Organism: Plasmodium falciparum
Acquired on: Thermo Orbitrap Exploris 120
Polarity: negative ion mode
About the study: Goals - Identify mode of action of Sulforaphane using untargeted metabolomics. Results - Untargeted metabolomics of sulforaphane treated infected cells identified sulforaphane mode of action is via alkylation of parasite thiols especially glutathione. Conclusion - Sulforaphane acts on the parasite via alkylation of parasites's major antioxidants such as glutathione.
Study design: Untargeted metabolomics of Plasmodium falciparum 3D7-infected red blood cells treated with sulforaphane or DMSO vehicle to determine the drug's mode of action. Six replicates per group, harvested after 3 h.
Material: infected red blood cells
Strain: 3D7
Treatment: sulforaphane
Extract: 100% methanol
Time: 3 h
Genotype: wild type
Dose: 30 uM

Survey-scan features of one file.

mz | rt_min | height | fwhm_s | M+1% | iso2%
192.911 | 15.42 | 1.4e5 | 24 | - | -
121.041 | 15.42 | 9.3e4 | 12 | - | -
152.986 | 15.42 | 8.7e4 | 10 | - | -
138.932 | 15.42 | 8.2e4 | 8 | - | -
216.854 | 15.42 | 7.9e4 | 8 | - | -
88.988 | 15.42 | 7.7e4 | 12 | - | -
114.934 | 15.42 | 6.9e4 | 27 | - | -
196.903 | 15.42 | 6.3e4 | 25 | - | -
93.020 | 15.42 | 6.0e4 | 26 | - | -
500.773 | 15.44 | 3.6e5 | 7 | - | -
249.876 | 15.44 | 3.4e5 | 7 | - | -
549.296 | 15.44 | 3.3e5 | 7 | 26 | -
298.858 | 15.44 | 2.9e5 | 6 | - | -
174.937 | 15.44 | 2.0e5 | 6 | - | -
257.865 | 15.44 | 1.8e5 | 8 | - | -
276.839 | 15.44 | 1.5e5 | 10 | - | -
274.872 | 15.44 | 1.4e5 | 7 | - | -
118.942 | 15.44 | 1.2e5 | 6 | - | -
376.836 | 15.44 | 1.2e5 | 5 | - | -
252.915 | 15.44 | 1.1e5 | 6 | - | -
338.817 | 15.44 | 9.9e4 | 6 | - | -
358.850 | 15.44 | 9.1e4 | 14 | - | -
196.885 | 15.44 | 8.6e4 | 6 | - | -
158.926 | 15.44 | 8.0e4 | 6 | - | -
469.186 | 15.44 | 7.9e4 | 6 | - | -
146.921 | 15.44 | 7.0e4 | 7 | - | -
271.858 | 15.44 | 6.8e4 | 10 | - | -
500.760 | 15.44 | 6.6e4 | 7 | - | -
276.847 | 15.45 | 2.4e5 | 11 | - | -
260.867 | 15.45 | 1.9e5 | 7 | - | -
394.846 | 15.45 | 1.6e5 | 6 | 11 | -
522.755 | 15.45 | 1.4e5 | 7 | - | -
516.747 | 15.45 | 9.3e4 | 7 | - | -
483.202 | 15.45 | 7.5e4 | 6 | 27 | -
522.742 | 15.45 | 7.2e4 | 6 | - | -
357.141 | 15.45 | 6.9e4 | 6 | - | -
538.730 | 15.45 | 6.2e4 | 8 | - | -
278.872 | 15.47 | 1.7e5 | 11 | 13 | 16
282.855 | 15.47 | 1.6e5 | 10 | - | -
300.854 | 15.47 | 1.1e5 | 12 | - | -
298.829 | 15.47 | 8.7e4 | 11 | - | -
279.846 | 15.47 | 7.3e4 | 8 | - | -
149.009 | 15.48 | 2.2e5 | 14 | - | -
192.023 | 15.48 | 1.6e5 | 12 | - | -
263.097 | 15.64 | 1.8e5 | 26 | 14 | -
80.965 | 15.76 | 4.1e5 | 237 | - | -
313.186 | 15.76 | 8.8e4 | 11 | - | -
569.265 | 15.78 | 4.0e5 | 23 | 38 | 7
121.041 | 15.78 | 1.0e5 | 17 | - | -
185.091 | 15.78 | 7.0e4 | 11 | - | -
597.435 | 15.79 | 1.5e5 | 12 | 35 | -
371.266 | 15.79 | 8.0e4 | 11 | 25 | -
130.051 | 15.79 | 7.0e4 | 258 | - | -
513.329 | 15.81 | 6.2e5 | 19 | - | -
319.063 | 15.81 | 3.8e5 | 10 | - | -
169.098 | 15.81 | 2.5e5 | 34 | 11 | -
203.089 | 15.81 | 1.2e5 | 12 | - | -
219.066 | 15.81 | 9.3e4 | 12 | - | -
165.041 | 15.83 | 1.4e5 | 40 | - | -
370.235 | 15.84 | 6.3e4 | 50 | - | -
128.035 | 15.86 | 1.5e5 | 171 | - | -
224.166 | 15.86 | 8.6e4 | 37 | - | -
166.054 | 15.98 | 3.3e5 | 28 | - | -
101.024 | 16.02 | 2.0e5 | 125 | - | -
121.041 | 16.02 | 8.8e4 | 18 | - | -
166.054 | 16.10 | 3.8e5 | 9 | - | -
121.041 | 16.15 | 7.7e4 | 4 | - | -
80.965 | 16.16 | 3.7e5 | 6 | - | -
195.906 | 16.18 | 5.6e5 | 5 | 7 | -
272.883 | 16.18 | 2.7e5 | 5 | - | -
192.911 | 16.18 | 1.7e5 | 6 | - | -
570.268 | 16.18 | 9.8e4 | 5 | - | -
485.159 | 16.18 | 7.6e4 | 4 | - | -
196.903 | 16.18 | 6.9e4 | 5 | - | -
284.919 | 16.18 | 6.8e4 | 25 | - | -
121.041 | 16.23 | 8.0e4 | 6 | - | -
133.014 | 16.24 | 5.2e5 | 4 | - | -
80.965 | 16.24 | 3.6e5 | 4 | - | -
548.312 | 16.32 | 6.7e4 | 57 | - | -
121.029 | 16.33 | 1.7e5 | 25 | - | -
165.041 | 16.35 | 1.3e5 | 11 | - | -
191.020 | 16.38 | 3.6e5 | 19 | - | -
133.014 | 16.40 | 4.4e5 | 6 | - | -
254.884 | 16.41 | 7.4e4 | 22 | - | -
166.054 | 16.46 | 4.3e5 | 19 | - | -
173.104 | 16.47 | 4.3e5 | 5 | - | -
80.965 | 16.47 | 3.4e5 | 69 | - | -
372.222 | 16.47 | 2.7e5 | 108 | 12 | -
203.056 | 16.47 | 6.2e4 | 138 | - | -
165.019 | 16.49 | 5.3e5 | 164 | - | -
133.014 | 16.49 | 4.8e5 | 10 | - | -
121.041 | 16.50 | 8.3e4 | 20 | - | -
187.061 | 16.61 | 7.1e4 | 128 | - | -
133.014 | 16.66 | 4.2e5 | 17 | - | -
229.062 | 16.66 | 1.1e5 | 19 | - | -
195.086 | 16.67 | 1.5e5 | 18 | - | -
384.192 | 16.67 | 1.1e5 | 17 | 16 | -
121.041 | 16.67 | 8.2e4 | 5 | - | -
170.082 | 16.67 | 7.3e4 | 168 | - | -
93.020 | 16.67 | 6.0e4 | 16 | - | -
131.083 | 16.69 | 2.5e5 | 17 | - | -
597.387 | 16.69 | 1.4e5 | 53 | 36 | 9
369.198 | 16.69 | 1.2e5 | 14 | 17 | -
347.216 | 16.69 | 7.3e4 | 13 | - | -
460.190 | 16.69 | 6.6e4 | 18 | - | -
184.994 | 16.70 | 9.6e4 | 35 | - | -
167.983 | 16.70 | 8.8e4 | 55 | - | -
213.084 | 16.72 | 9.2e4 | 20 | 13 | 25
174.955 | 16.75 | 1.2e5 | 52 | - | -
121.041 | 16.75 | 9.7e4 | 11 | - | -
232.925 | 16.78 | 1.9e5 | 54 | - | -
244.961 | 16.81 | 6.9e4 | 47 | - | -
93.020 | 16.81 | 6.1e4 | 15 | - | -
164.035 | 16.89 | 2.2e5 | 135 | - | -
121.029 | 16.92 | 1.6e5 | 50 | - | -
166.054 | 16.93 | 4.7e5 | 15 | - | -
121.041 | 16.93 | 7.0e4 | 6 | - | -
448.230 | 16.95 | 1.3e5 | 92 | - | -
272.883 | 16.97 | 4.3e5 | 7 | - | -
192.911 | 16.97 | 2.4e5 | 4 | - | -
90.971 | 16.97 | 2.0e5 | 167 | - | -
284.920 | 16.97 | 1.5e5 | 4 | - | -
485.160 | 16.97 | 1.2e5 | 4 | - | -
196.903 | 16.97 | 9.2e4 | 7 | - | -
273.883 | 16.97 | 8.2e4 | 4 | - | -
273.891 | 16.97 | 7.6e4 | 19 | - | -
471.144 | 16.97 | 6.6e4 | 6 | - | -
166.054 | 17.01 | 5.0e5 | 10 | - | -
254.884 | 17.01 | 9.3e4 | 30 | - | -
93.001 | 17.04 | 9.8e4 | 44 | - | -
121.041 | 17.09 | 7.6e4 | 5 | - | -
93.020 | 17.18 | 5.8e4 | 11 | - | -
121.041 | 17.20 | 8.0e4 | 27 | - | -
272.894 | 17.21 | 1.4e5 | 48 | - | -
272.883 | 17.30 | 5.3e5 | 4 | - | -
192.911 | 17.30 | 3.9e5 | 4 | - | -
117.929 | 17.30 | 3.1e5 | 4 | - | -
196.903 | 17.30 | 2.0e5 | 4 | - | -
284.919 | 17.30 | 1.5e5 | 4 | - | -
114.934 | 17.30 | 1.4e5 | 4 | - | -
485.160 | 17.30 | 1.3e5 | 4 | - | -
118.918 | 17.30 | 9.6e4 | 4 | - | -
273.883 | 17.30 | 9.0e4 | 4 | - | -
569.265 | 17.30 | 8.7e4 | 4 | - | -
118.927 | 17.30 | 6.9e4 | 4 | - | -
166.054 | 17.32 | 5.1e5 | 13 | - | -
240.871 | 17.35 | 7.9e4 | 59 | - | -
238.870 | 17.37 | 5.7e4 | 54 | - | -
116.929 | 17.51 | 6.0e5 | 9 | - | -
166.054 | 17.54 | 5.5e5 | 14 | - | -
611.403 | 17.63 | 1.5e5 | 45 | 42 | -
93.020 | 17.63 | 6.3e4 | 6 | - | -
116.929 | 17.68 | 5.0e5 | 10 | - | -
170.997 | 17.68 | 3.2e5 | 55 | - | -
327.181 | 17.69 | 9.7e4 | 15 | 25 | -
313.931 | 17.71 | 3.8e5 | 4 | - | -
209.934 | 17.71 | 1.3e5 | 6 | - | -
220.971 | 17.71 | 6.8e4 | 4 | - | -
236.105 | 17.72 | 6.4e5 | 12 | 13 | -
356.171 | 17.72 | 6.2e5 | 6 | 19 | -
235.954 | 17.72 | 5.2e5 | 4 | - | -
310.902 | 17.72 | 5.2e5 | 4 | - | -
127.948 | 17.72 | 4.6e5 | 4 | - | -
154.947 | 17.72 | 4.6e5 | 6 | - | -
292.892 | 17.72 | 4.5e5 | 4 | - | -
210.932 | 17.72 | 4.2e5 | 4 | - | -
286.912 | 17.72 | 3.9e5 | 4 | - | -
95.976 | 17.72 | 3.0e5 | 6 | - | -
173.957 | 17.72 | 2.8e5 | 6 | - | -
545.118 | 17.72 | 2.8e5 | 5 | 28 | -
474.842 | 17.72 | 2.5e5 | 4 | 33 | 14
370.869 | 17.72 | 2.4e5 | 3 | - | -
329.153 | 17.72 | 2.4e5 | 8 | - | -
200.986 | 17.72 | 2.1e5 | 5 | - | -
463.191 | 17.72 | 2.0e5 | 4 | - | -
184.958 | 17.72 | 1.8e5 | 4 | - | -
240.067 | 17.72 | 1.7e5 | 6 | - | -
269.941 | 17.72 | 1.5e5 | 5 | - | -
174.955 | 17.72 | 1.5e5 | 6 | - | -
304.928 | 17.72 | 1.5e5 | 4 | - | -
347.918 | 17.72 | 1.5e5 | 4 | - | -
414.876 | 17.72 | 1.4e5 | 6 | - | -
294.135 | 17.72 | 1.3e5 | 4 | - | -
168.981 | 17.72 | 1.3e5 | 9 | - | -
396.865 | 17.72 | 1.2e5 | 6 | - | -
233.924 | 17.72 | 1.2e5 | 5 | - | -
183.974 | 17.72 | 1.2e5 | 6 | - | -
200.002 | 17.72 | 1.1e5 | 8 | - | -
461.160 | 17.72 | 1.1e5 | 6 | - | -
199.007 | 17.72 | 1.1e5 | 5 | - | -
254.883 | 17.72 | 1.1e5 | 6 | - | -
112.937 | 17.72 | 1.0e5 | 6 | - | -
357.061 | 17.72 | 1.0e5 | 11 | - | -
82.954 | 17.72 | 9.7e4 | 6 | - | -
78.919 | 17.72 | 9.3e4 | 5 | - | -
348.935 | 17.72 | 9.2e4 | 12 | - | -
154.966 | 17.72 | 9.1e4 | 6 | - | -
256.062 | 17.72 | 8.9e4 | 5 | - | -
311.902 | 17.72 | 8.7e4 | 5 | - | -
333.207 | 17.72 | 8.4e4 | 13 | - | -
